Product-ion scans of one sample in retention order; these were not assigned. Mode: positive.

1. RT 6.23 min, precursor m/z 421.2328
80.9301   29; 123.1270   26; 142.1680   12; 143.1230   59; 148.9541   13; 149.9030   14; 155.9571   14; 159.0860   32; 160.0130   12; 184.0311   28; 193.2041   23; 202.1160   100; 216.0091   81; 217.0590   27; 217.9561   33; 221.0490   14; 226.1650   35; 241.7921   13; 243.1460   18; 250.0740   23; 254.1150   15; 256.0670   12; 286.1801   28; 297.7520   11; 299.0941   35; 310.2250   19; 315.2040   17; 321.8790   24; 322.2120   22; 324.1660   20; 325.9800   28; 345.8970   17; 346.2120   41; 359.8830   17; 374.2520   20; 416.4401   14

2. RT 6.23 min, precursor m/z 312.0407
56.9330   7; 72.9321   21; 80.9051   17; 82.9711   4; 85.0160   5; 88.0250   4; 90.9130   58; 92.0121   6; 107.9501   12; 134.9770   4; 158.9000   8; 163.8430   6; 164.1780   4; 171.1261   5; 175.9921   100; 189.1921   4; 190.1091   3; 193.9430   4; 199.9650   3; 208.7640   3; 218.0560   5; 221.0350   26; 222.0771   74; 224.8450   7; 225.1780   7; 225.9921   18; 231.9930   4; 234.9041   4; 235.9540   4; 239.0500   35; 240.0210   91; 254.0551   4; 263.9520   11; 268.2021   4; 284.1260   3; 294.0900   5

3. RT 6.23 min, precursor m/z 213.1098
54.9431   63; 57.0000   58; 66.9490   19; 69.0001   100; 71.0650   22; 73.0190   15; 78.9911   14; 80.9481   23; 82.0550   10; 83.0521   64; 84.9900   12; 86.0490   11; 90.9071   23; 93.0740   28; 95.0671   23; 97.1360   35; 99.0790   61; 104.0160   14; 107.1190   18; 109.1280   23; 111.0460   30; 113.0520   11; 126.0421   36; 131.0800   85; 140.9880   54; 143.0370   25; 144.9990   14; 147.0530   23; 148.9351   15; 153.0671   11; 156.9540   24; 159.0740   16; 167.1500   11; 168.9561   16; 171.1580   23; 195.0901   21

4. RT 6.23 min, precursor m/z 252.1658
56.9930   34; 58.9941   100; 59.9830   24; 80.0271   9; 81.0820   11; 88.9970   30; 90.9671   18; 95.1081   12; 96.0820   9; 98.9100   10; 99.9530   10; 100.8770   10; 118.0570   6; 120.1270   55; 123.1061   36; 135.1030   7; 138.0360   6; 148.9430   23; 150.0010   18; 159.0080   6; 164.0411   28; 169.9690   8; 170.8220   8; 180.0070   8; 183.8390   6; 191.9740   10; 196.0400   56; 200.9521   13; 204.0670   6; 207.9600   11; 210.1520   11; 216.1290   6; 224.0570   25; 228.9551   10; 234.1030   34; 235.0801   33

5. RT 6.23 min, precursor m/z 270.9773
55.0661   5; 56.9571   9; 57.9830   7; 69.0250   3; 71.0390   3; 80.9600   11; 82.9700   6; 85.0440   4; 90.9950   8; 95.0631   4; 97.1010   2; 99.1000   4; 101.1091   3; 102.0421   6; 103.1170   2; 104.9430   56; 117.0290   15; 123.0831   13; 130.0350   7; 134.9660   100; 138.9640   2; 142.0011   11; 143.1410   3; 145.0380   7; 158.1720   8; 165.0950   3; 171.0341   5; 201.1820   2; 202.0511   9; 203.0280   11; 211.0741   4; 213.1750   3; 215.1561   3; 220.8720   10; 229.1080   3; 242.8810   12

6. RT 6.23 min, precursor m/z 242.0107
54.9000   2; 57.9170   2; 69.0990   2; 70.9601   3; 80.9950   3; 83.0161   3; 84.0400   2; 86.0510   60; 88.0551   2; 95.0521   2; 99.0960   4; 101.0021   7; 104.9881   2; 114.0841   26; 114.9560   3; 115.9130   2; 126.0630   57; 128.1301   3; 129.9380   4; 141.9480   3; 149.0290   2; 157.9830   100; 159.1210   5; 159.9451   40; 163.9540   7; 168.0030   4; 174.0420   2; 175.9530   42; 178.1071   4; 183.8171   2; 186.1390   3; 201.9751   2; 214.0120   16; 215.9720   74; 223.9790   3; 233.9610   11

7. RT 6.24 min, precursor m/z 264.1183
44.0350   2; 57.9391   6; 61.8900   3; 81.0420   8; 82.9060   2; 84.0030   5; 86.9160   2; 90.9050   3; 95.0731   3; 99.8850   2; 101.0231   2; 102.1250   14; 115.0400   2; 123.1280   11; 124.1611   2; 132.0121   2; 135.9771   2; 144.1150   10; 145.0120   3; 147.9131   2; 162.0310   3; 164.0440   3; 173.9970   2; 176.1410   2; 184.0790   2; 189.9970   2; 195.9720   2; 202.1350   9; 203.2240   2; 204.0580   46; 206.0721   4; 213.9420   2; 220.1030   4; 221.0230   9; 222.0090   100; 246.0621   7

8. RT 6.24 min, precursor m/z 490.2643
81.1040   4; 83.9860   6; 86.0371   4; 90.9360   9; 99.0481   15; 102.0760   99; 123.1231   30; 144.8650   11; 159.1521   6; 172.9130   6; 175.1130   6; 187.9140   5; 202.0970   7; 216.0960   8; 227.0540   6; 246.1781   100; 248.9521   4; 252.1780   5; 264.9571   12; 266.0200   9; 271.8740   4; 285.8241   11; 304.7440   5; 336.0540   6; 348.8931   11; 349.9240   11; 354.3860   9; 361.7790   5; 366.9370   9; 369.7530   5; 390.1341   25; 390.4680   5; 401.0980   7; 401.9990   5; 420.1800   7; 472.9800   5

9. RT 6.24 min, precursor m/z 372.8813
72.9871   23; 74.0260   8; 80.9781   24; 90.9731   100; 99.0340   7; 101.0381   8; 102.0560   25; 115.0820   8; 123.1150   31; 124.1110   10; 135.0010   16; 143.1410   31; 144.9600   12; 159.0050   35; 168.8830   14; 183.9890   8; 189.1060   8; 193.0760   12; 202.0641   20; 203.0280   9; 216.1480   34; 217.1300   7; 227.0090   7; 236.9650   12; 246.1410   17; 246.9620   9; 250.0360   20; 265.7260   11; 271.0770   16; 285.0670   19; 286.8000   24; 287.1260   16; 301.0570   14; 305.0691   9; 355.0110   9; 357.0561   27

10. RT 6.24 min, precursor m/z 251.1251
40.9760   2; 56.9771   15; 59.0071   100; 64.9351   2; 68.9540   3; 71.0320   2; 80.9600   5; 83.0060   2; 94.9530   10; 99.0141   27; 102.1210   2; 104.9610   4; 109.1040   3; 117.0320   4; 120.0240   9; 121.0040   3; 123.0491   2; 135.0310   5; 147.1350   2; 149.0251   26; 151.0411   2; 151.9840   2; 153.0270   5; 158.9541   2; 161.1490   2; 162.1380   3; 163.0770   5; 174.9960   3; 176.9720   2; 182.9420   2; 187.2260   3; 191.0690   9; 195.0830   4; 205.0411   3; 232.8630   5; 233.2940   8

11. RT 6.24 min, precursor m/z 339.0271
56.8900   9; 64.9000   4; 68.8790   3; 73.0231   3; 80.9270   12; 82.9090   15; 84.0500   3; 85.0471   7; 91.0220   60; 105.0100   31; 123.0211   3; 135.0130   100; 142.0590   4; 142.8980   10; 144.8981   8; 150.8690   3; 158.8940   13; 165.0821   7; 172.9900   31; 184.2121   7; 185.0940   15; 202.9910   92; 213.0960   5; 219.1101   4; 220.8920   23; 225.0820   3; 228.9530   5; 240.8130   3; 242.8940   24; 253.0560   3; 265.0760   5; 266.9030   3; 270.8730   67; 278.9491   4; 310.9500   14; 321.1200   8

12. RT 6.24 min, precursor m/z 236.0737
44.9010   9; 54.9570   4; 55.9030   6; 56.9490   100; 57.9980   37; 58.9310   14; 67.0400   5; 77.0351   5; 81.0140   8; 82.9041   14; 83.9460   8; 87.0451   7; 88.0250   8; 90.9090   14; 95.0261   26; 96.0181   5; 100.0510   11; 101.1270   4; 101.9940   22; 111.8620   6; 120.0140   7; 123.0690   7; 136.1430   7; 141.0070   35; 144.8911   4; 147.0790   8; 156.1991   6; 162.0170   8; 177.1820   5; 178.9720   26; 180.1560   92; 204.0070   19; 208.0711   8; 209.7970   4; 219.0820   43; 222.1500   11

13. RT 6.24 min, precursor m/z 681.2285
90.9700   17; 148.8960   33; 167.1170   24; 216.8551   11; 220.9340   72; 221.2611   24; 224.7960   41; 225.1741   89; 227.1370   53; 239.0930   92; 242.9570   8; 270.8221   9; 273.0670   13; 280.9780   13; 285.0710   8; 289.0460   10; 294.9590   17; 299.0660   100; 332.0020   10; 344.9100   13; 365.0080   10; 369.1790   16; 380.3690   12; 386.9621   9; 408.7780   8; 429.0000   14; 451.2540   11; 464.9300   9; 465.4680   11; 467.4301   11; 476.7720   18; 488.8100   9; 541.1070   15; 543.0870   11; 569.1230   12; 589.7200   9

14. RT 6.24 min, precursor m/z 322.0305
56.9640   9; 62.0060   17; 72.9180   11; 80.9770   30; 84.0530   18; 84.8820   9; 86.0360   17; 90.9850   100; 95.0030   9; 98.9790   22; 102.1210   60; 123.0510   70; 142.1481   7; 143.0400   64; 145.0391   20; 156.1001   10; 158.9180   10; 164.0300   63; 180.8710   10; 184.0091   14; 185.9180   17; 193.1870   44; 202.0811   50; 203.0891   7; 208.9560   17; 216.1620   25; 225.9590   47; 227.0480   10; 230.0161   8; 233.7861   9; 245.2200   9; 246.1611   11; 250.0900   11; 260.1130   37; 272.1450   11; 285.9720   7

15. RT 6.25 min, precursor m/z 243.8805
55.0060   43; 56.9380   27; 57.9680   18; 61.9600   24; 72.9390   24; 81.0370   40; 83.0790   64; 84.0920   20; 85.0201   40; 87.0181   23; 90.9191   14; 102.9570   100; 104.0410   18; 107.9620   16; 111.9930   17; 120.9400   97; 123.1210   71; 124.0891   23; 128.0810   12; 129.9561   25; 131.8960   18; 143.0050   24; 144.0940   48; 145.0480   31; 157.9160   19; 159.9960   92; 164.0240   96; 164.9920   13; 170.0320   11; 175.9680   15; 177.9370   12; 187.9090   14; 202.1501   60; 203.0660   36; 216.0160   54; 226.0730   32

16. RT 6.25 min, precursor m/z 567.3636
80.9980   12; 91.0650   10; 114.9250   7; 123.1320   17; 141.8580   11; 166.1660   14; 202.9620   24; 207.2100   7; 228.0520   6; 228.8841   12; 248.9741   8; 265.1001   6; 279.2900   6; 284.0520   18; 285.0670   59; 286.2361   14; 295.7960   7; 317.0800   6; 324.2830   6; 325.1730   13; 360.9131   19; 364.0150   8; 386.2670   15; 414.8511   8; 424.1620   9; 453.3460   7; 461.2991   18; 473.0221   10; 477.4070   14; 485.4750   24; 486.2021   100; 486.7771   25; 500.0610   6; 505.8690   12; 525.6040   6; 550.3360   6

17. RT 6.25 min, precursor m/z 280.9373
54.9271   7; 56.9370   24; 71.0841   12; 72.9120   43; 80.9840   30; 82.9161   97; 90.9710   78; 95.0010   10; 109.0480   9; 116.0000   9; 123.0981   13; 126.0930   9; 132.9991   24; 143.0230   8; 144.9351   51; 148.9911   25; 149.9641   15; 150.9900   11; 175.0280   37; 179.1960   20; 180.9180   8; 187.0281   9; 208.9360   24; 212.8710   16; 220.9241   43; 223.1481   24; 224.9970   11; 226.8190   13; 229.0000   12; 234.8480   30; 239.0840   14; 252.9080   18; 262.7191   11; 263.8990   7; 265.0611   47; 267.0420   100

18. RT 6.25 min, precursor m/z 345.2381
80.9910   3; 100.0770   2; 102.0590   5; 105.0370   1; 123.1400   2; 140.9470   1; 158.9260   1; 162.0341   1; 184.0650   2; 201.9980   2; 203.0551   2; 204.0571   30; 208.9091   1; 215.0321   1; 218.9830   1; 222.0770   100; 245.0481   1; 287.1931   1; 327.2570   2

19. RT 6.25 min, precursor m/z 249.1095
54.8941   15; 56.9841   54; 58.9971   39; 69.0370   18; 80.9630   13; 85.0211   15; 86.0830   20; 95.0990   14; 98.9591   13; 105.0481   14; 107.0520   31; 109.0421   18; 115.0521   10; 118.0441   82; 118.9341   15; 121.1301   12; 132.9930   27; 134.9991   15; 137.0480   22; 144.9750   19; 147.0700   14; 160.0880   28; 160.9340   100; 167.0461   11; 175.0710   23; 189.0730   28; 191.0040   54; 193.0750   87; 205.0380   14; 207.1480   12; 212.9820   17; 220.7430   20; 221.0930   28; 223.0820   16; 231.1020   40; 239.0191   10

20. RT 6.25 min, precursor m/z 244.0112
54.9650   69; 56.9471   21; 58.0330   14; 62.0191   11; 66.9820   8; 73.0440   17; 81.0250   24; 83.0680   87; 84.0520   9; 84.9060   100; 87.0190   37; 90.9200   9; 102.1261   91; 103.0181   32; 104.0090   26; 111.9860   24; 115.0070   6; 116.9100   7; 124.1290   15; 129.9570   15; 131.9411   10; 144.1021   99; 144.9320   14; 157.9541   11; 159.9680   59; 162.0270   13; 163.9520   59; 164.8951   11; 169.9250   12; 176.0360   8; 187.9830   10; 202.0570   25; 203.0360   12; 215.9431   26; 226.0170   32; 234.0121   7

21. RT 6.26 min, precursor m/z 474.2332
80.9770   4; 84.0471   2; 86.0940   1; 90.9970   1; 115.0241   3; 123.1510   24; 159.0950   9; 176.0401   7; 200.0920   1; 203.0480   6; 216.1380   100; 220.0771   6; 226.9151   1; 238.0111   2; 242.1181   5; 255.1590   1; 260.0360   64; 268.1551   1; 268.9100   1; 270.1761   1; 275.8721   2; 285.9601   1; 298.0800   2; 299.1800   2; 302.1060   1; 304.1000   1; 307.8430   3; 313.2600   1; 322.6891   1; 334.0130   1; 342.1360   2; 359.0550   1; 371.8750   3; 415.9890   1; 428.4961   1; 474.2290   66

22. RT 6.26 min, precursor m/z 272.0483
54.9240   2; 57.0870   6; 58.0690   100; 67.0480   4; 69.0080   3; 80.9891   13; 82.9880   4; 84.0440   12; 85.1020   6; 90.9741   3; 98.9740   5; 102.0191   7; 104.9480   3; 105.9830   2; 115.0770   8; 123.0981   38; 124.1491   2; 134.9140   5; 135.9220   3; 139.0591   4; 140.1120   11; 143.0411   7; 144.9881   5; 152.9000   3; 158.0431   2; 159.0250   5; 160.1671   2; 163.1371   3; 164.0531   25; 167.0620   3; 185.0811   2; 202.1360   10; 212.9521   3; 216.2310   2; 222.1150   2; 254.1820   6

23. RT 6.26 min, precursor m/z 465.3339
72.9540   10; 91.0120   26; 102.0850   13; 123.1610   47; 140.1741   11; 142.9651   17; 149.0151   15; 163.9410   10; 167.1141   11; 201.9710   11; 202.9670   16; 216.7810   22; 217.1130   12; 222.9100   12; 227.1161   17; 242.2150   15; 243.2891   11; 250.0740   20; 295.2860   12; 306.7450   11; 328.0550   9; 329.1990   100; 335.1591   24; 335.9190   10; 341.8330   11; 344.0021   34; 359.2870   40; 359.9570   19; 360.4380   27; 360.8670   72; 361.9570   93; 376.8530   13; 386.1551   10; 395.2530   10; 432.0161   28; 433.7960   9

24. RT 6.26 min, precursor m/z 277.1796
56.9530   25; 57.8920   100; 68.9720   17; 70.9130   11; 81.0481   42; 84.0111   21; 90.9980   15; 98.9830   24; 101.0370   12; 102.0570   13; 115.1460   30; 123.1141   97; 126.1491   9; 141.9860   35; 144.8871   34; 154.9651   16; 158.9290   29; 163.9540   19; 165.8490   13; 171.1151   76; 174.1080   15; 175.8180   9; 178.1020   9; 184.1621   10; 202.1950   58; 204.1580   11; 210.1150   33; 216.1631   29; 219.2670   13; 222.0080   26; 228.1320   12; 235.1691   10; 236.1580   59; 254.8570   10; 258.1500   50; 260.1341   15

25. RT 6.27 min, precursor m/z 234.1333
42.9110   16; 54.9670   15; 57.0150   8; 69.0140   6; 80.9720   17; 82.9540   22; 84.0030   17; 89.0711   14; 93.0971   9; 94.9870   6; 98.9551   13; 101.0940   11; 102.0720   9; 111.0940   33; 117.0320   7; 129.0170   11; 131.9801   20; 132.9910   6; 134.0180   7; 145.0390   7; 145.8670   9; 147.0631   5; 149.8491   11; 154.9510   53; 164.0880   5; 173.0530   76; 175.9551   7; 186.0441   10; 188.0560   5; 195.7710   6; 199.0821   16; 202.0160   6; 215.9840   10; 216.8210   6; 217.1320   73; 234.1351   100

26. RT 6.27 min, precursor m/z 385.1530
72.9210   15; 80.9650   35; 91.0570   21; 93.0860   12; 102.0720   24; 123.1261   34; 134.9830   30; 143.0770   56; 148.9740   30; 162.0320   21; 167.0570   25; 191.0180   21; 193.1150   23; 202.1521   15; 202.8841   12; 221.0401   22; 223.1240   19; 225.0361   78; 226.0010   23; 227.0011   100; 230.8880   11; 238.9971   22; 240.0830   12; 241.0040   32; 246.0870   19; 250.7970   21; 251.2100   16; 265.1260   23; 267.0160   11; 270.7680   14; 271.0870   11; 272.8251   12; 298.1750   13; 298.9561   12; 300.9510   29; 328.8410   14

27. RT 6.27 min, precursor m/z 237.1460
56.9950   30; 58.9131   34; 69.0550   9; 72.9310   14; 81.0191   17; 88.9340   15; 90.9570   100; 93.0180   21; 95.0641   25; 105.1090   17; 107.0360   23; 109.0800   18; 111.0531   19; 119.1331   9; 121.0980   23; 125.1411   9; 131.0041   14; 133.0940   9; 135.0631   24; 138.9880   14; 145.0630   18; 145.9600   16; 148.8620   11; 149.1650   10; 161.1640   11; 163.0001   18; 169.8430   27; 177.0271   25; 179.0101   10; 180.0971   9; 181.0620   16; 191.0440   25; 195.0841   13; 205.1070   8; 213.9780   31; 220.0860   12

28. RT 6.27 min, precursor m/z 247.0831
54.9460   14; 59.9711   15; 63.0110   14; 80.9730   20; 82.9550   31; 85.0630   17; 85.9970   19; 91.0500   11; 99.0100   27; 100.0431   43; 102.0970   29; 103.0081   13; 105.0101   12; 107.1450   14; 113.0301   12; 114.9970   14; 123.0700   21; 131.0030   19; 133.0950   12; 135.0880   21; 142.8781   13; 145.0641   25; 146.1310   18; 146.9631   12; 148.9780   21; 163.0370   19; 167.8691   13; 177.0810   11; 187.0431   25; 189.1640   28; 200.8680   13; 202.8700   13; 203.2610   11; 219.1100   27; 224.0100   100; 229.1301   56

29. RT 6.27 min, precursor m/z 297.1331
54.9260   18; 57.0710   22; 64.9640   4; 69.0391   8; 71.0321   13; 72.9550   19; 75.0110   6; 78.8870   3; 80.9311   22; 83.0640   11; 85.0510   7; 86.9810   3; 88.9450   5; 90.9920   60; 92.0441   4; 93.0130   11; 97.0580   6; 99.0221   5; 111.1131   7; 140.0730   3; 149.1741   3; 160.9640   22; 168.9321   3; 170.7910   8; 176.9601   6; 225.0421   27; 226.0220   8; 226.9861   100; 228.0530   5; 228.9750   20; 239.0990   2; 251.1150   2; 266.9431   7; 268.9030   7; 281.0351   17; 283.0200   23

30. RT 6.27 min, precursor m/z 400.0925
80.9121   100; 84.0570   11; 90.9490   30; 102.0930   16; 123.1160   27; 128.8810   18; 135.0100   17; 143.0390   16; 184.9721   14; 196.8210   30; 201.9811   18; 203.0620   18; 204.8671   13; 206.8421   38; 214.8051   26; 216.1051   27; 216.9451   45; 218.9770   23; 221.0011   17; 222.0591   16; 227.0720   13; 235.0060   46; 252.9321   11; 258.9540   30; 260.0970   48; 264.9020   65; 269.0571   11; 272.8611   20; 274.3200   10; 275.0040   15; 279.2901   16; 286.7461   17; 304.7661   16; 332.9780   37; 340.9931   11; 354.8970   16

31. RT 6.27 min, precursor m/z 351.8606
56.9170   3; 62.0341   4; 82.9381   4; 84.0060   5; 86.9750   4; 90.9680   13; 99.0590   100; 102.0830   23; 102.9900   4; 123.0790   25; 143.0800   5; 145.0781   4; 162.0301   3; 193.0891   12; 194.1080   5; 195.9411   5; 202.0151   14; 203.1350   7; 215.9330   11; 223.8160   5; 226.0020   17; 229.0830   16; 231.9021   4; 246.1720   4; 256.0070   6; 256.8990   5; 265.7701   4; 279.7950   3; 283.9880   9; 284.7370   4; 293.9271   7; 301.9760   7; 302.2820   4; 324.1240   6; 334.9801   6; 336.2161   4

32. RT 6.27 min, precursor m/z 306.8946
80.9621   10; 90.9840   100; 102.0240   3; 109.0521   3; 121.0721   3; 123.0140   7; 133.0030   3; 134.9580   3; 143.0511   4; 145.0531   3; 148.9990   5; 158.9380   3; 165.9690   5; 169.0350   3; 170.9281   52; 176.9171   2; 183.9901   3; 187.0050   4; 188.9111   2; 191.0031   5; 202.2520   3; 203.0991   2; 211.0531   2; 220.9041   3; 228.7460   3; 239.0480   5; 246.9991   5; 249.0390   21; 252.9790   2; 256.0290   3; 263.0021   2; 265.0101   2; 268.8000   2; 279.0040   2; 288.7040   2; 289.0710   5

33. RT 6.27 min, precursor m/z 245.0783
54.9300   14; 57.0281   11; 64.9361   7; 72.9410   5; 80.9730   6; 83.1091   8; 84.0500   41; 84.9721   12; 86.0570   5; 86.9420   9; 90.9320   5; 99.0301   18; 101.0070   6; 102.0871   19; 104.9931   6; 109.0130   8; 123.0590   7; 126.0220   15; 133.0481   6; 135.1551   5; 143.9890   15; 145.0520   43; 149.1070   5; 160.9611   14; 163.1760   11; 169.9771   9; 174.1180   5; 180.9791   5; 184.9920   8; 189.1171   5; 201.0270   8; 201.9900   22; 204.0921   100; 217.0850   10; 222.1100   91; 227.0150   16

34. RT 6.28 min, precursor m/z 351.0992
80.9050   55; 83.0181   13; 84.0740   30; 90.9980   32; 101.0810   100; 102.1100   87; 104.9040   80; 123.1030   93; 124.0481   16; 143.0551   60; 145.0140   27; 146.9170   23; 165.1420   17; 184.1790   67; 193.0881   28; 202.0520   97; 209.9061   13; 215.0280   35; 215.9630   18; 219.0501   12; 224.8301   21; 228.0020   87; 230.9080   35; 234.0141   19; 236.8911   20; 242.7321   20; 243.0670   19; 248.9731   12; 275.0720   14; 282.8720   27; 285.1470   20; 292.9240   28; 302.2791   40; 318.0300   12; 333.0790   24; 334.6720   18

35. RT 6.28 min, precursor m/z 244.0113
54.9540   17; 57.9761   9; 61.9440   22; 69.0431   27; 72.9731   23; 80.9980   12; 83.0550   21; 83.9701   64; 84.9511   22; 86.0910   8; 88.0431   16; 97.1070   10; 98.9781   59; 101.0210   63; 102.0950   100; 106.0800   22; 111.0290   8; 114.0410   10; 115.0400   51; 119.9400   11; 131.9341   16; 142.0621   12; 144.9560   19; 146.0560   27; 159.9020   12; 161.9670   37; 164.0491   30; 189.0370   40; 201.9271   8; 204.0420   45; 205.0880   18; 215.9880   9; 217.9341   27; 220.8840   8; 222.0671   12; 223.1521   10

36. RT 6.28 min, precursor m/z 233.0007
54.9211   32; 56.9790   64; 59.0080   30; 69.0770   36; 80.9811   14; 82.9620   28; 84.9841   28; 85.8890   14; 91.0210   13; 95.0341   18; 96.9880   100; 99.0060   13; 101.0440   15; 105.0511   99; 106.9751   22; 109.0921   26; 121.0401   25; 131.0660   18; 133.0180   30; 135.1051   30; 149.0551   16; 152.9150   14; 159.1410   20; 161.0470   13; 163.0791   13; 169.0191   15; 176.8400   14; 177.1931   38; 187.0311   26; 189.1500   21; 190.9920   21; 195.0220   15; 202.8961   16; 205.0610   16; 209.9710   20; 215.1280   82

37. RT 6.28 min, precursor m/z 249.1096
56.9450   22; 57.9700   41; 58.9451   11; 68.9990   11; 78.9990   6; 80.9451   58; 84.0640   72; 87.0101   10; 88.0220   6; 90.9011   10; 95.0980   13; 99.0160   76; 100.9771   28; 102.0621   40; 109.0751   8; 115.0400   24; 118.1030   8; 119.0540   6; 123.1191   36; 140.0841   13; 142.9800   14; 144.9751   100; 159.0750   30; 161.0120   7; 175.8441   6; 190.0300   10; 191.9100   10; 192.8030   6; 202.1171   85; 205.8280   6; 215.8790   6; 216.2680   26; 221.8690   18; 225.1081   6; 227.1510   7; 232.0421   28

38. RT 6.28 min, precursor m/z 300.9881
56.9781   5; 58.0220   6; 62.0030   3; 66.9520   3; 81.0281   13; 82.9000   4; 85.0380   5; 87.0640   28; 90.9970   5; 98.9740   5; 105.0100   19; 114.9911   8; 123.1080   25; 124.0971   20; 126.0891   18; 140.1290   3; 143.1000   16; 145.0290   4; 159.0140   9; 159.9770   5; 169.1470   3; 176.0900   6; 185.0390   5; 201.9910   11; 202.9760   7; 213.9820   3; 215.0891   25; 216.1140   45; 217.1330   10; 232.9870   6; 234.0091   3; 241.9830   100; 242.8140   4; 243.2050   3; 255.1830   4; 259.9741   19

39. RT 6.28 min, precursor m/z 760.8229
90.9410   9; 158.8731   15; 216.9440   52; 226.9710   100; 239.0381   7; 241.1010   6; 284.7400   7; 294.7530   15; 298.8690   6; 300.0990   7; 351.8681   8; 352.8481   18; 358.0130   14; 359.9190   11; 360.7480   8; 362.0961   9; 362.7410   10; 368.8120   7; 374.6911   6; 382.8500   5; 392.7860   12; 402.8740   9; 416.1100   6; 420.7950   18; 421.2550   7; 430.6820   9; 488.9500   10; 498.4570   11; 516.8800   5; 529.2700   7; 536.9140   11; 546.7520   7; 567.0341   5; 582.5360   5; 600.7120   6; 624.7370   5

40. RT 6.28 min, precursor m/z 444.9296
72.9320   22; 80.8990   2; 86.0810   2; 91.0910   30; 104.9181   7; 143.0141   2; 149.0960   19; 158.9380   8; 166.9850   14; 172.9550   8; 191.0741   3; 203.0160   3; 215.9230   2; 220.8810   2; 223.1280   7; 225.0470   10; 226.9590   7; 238.9720   5; 240.8510   9; 241.1530   5; 251.0020   2; 258.8230   2; 268.9891   3; 280.7940   3; 298.9160   2; 308.9520   4; 325.0341   9; 326.8351   2; 330.9040   3; 340.9910   18; 342.8121   4; 343.1970   3; 358.9790   100; 359.6590   2; 376.9311   2; 429.0440   4

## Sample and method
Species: Homo sapiens
Acquired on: Orbitrap Eclipse
Preparation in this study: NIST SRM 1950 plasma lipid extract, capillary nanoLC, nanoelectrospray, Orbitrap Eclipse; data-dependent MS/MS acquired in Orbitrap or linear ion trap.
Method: MS/MS in quadrupole linear ion trap
Material: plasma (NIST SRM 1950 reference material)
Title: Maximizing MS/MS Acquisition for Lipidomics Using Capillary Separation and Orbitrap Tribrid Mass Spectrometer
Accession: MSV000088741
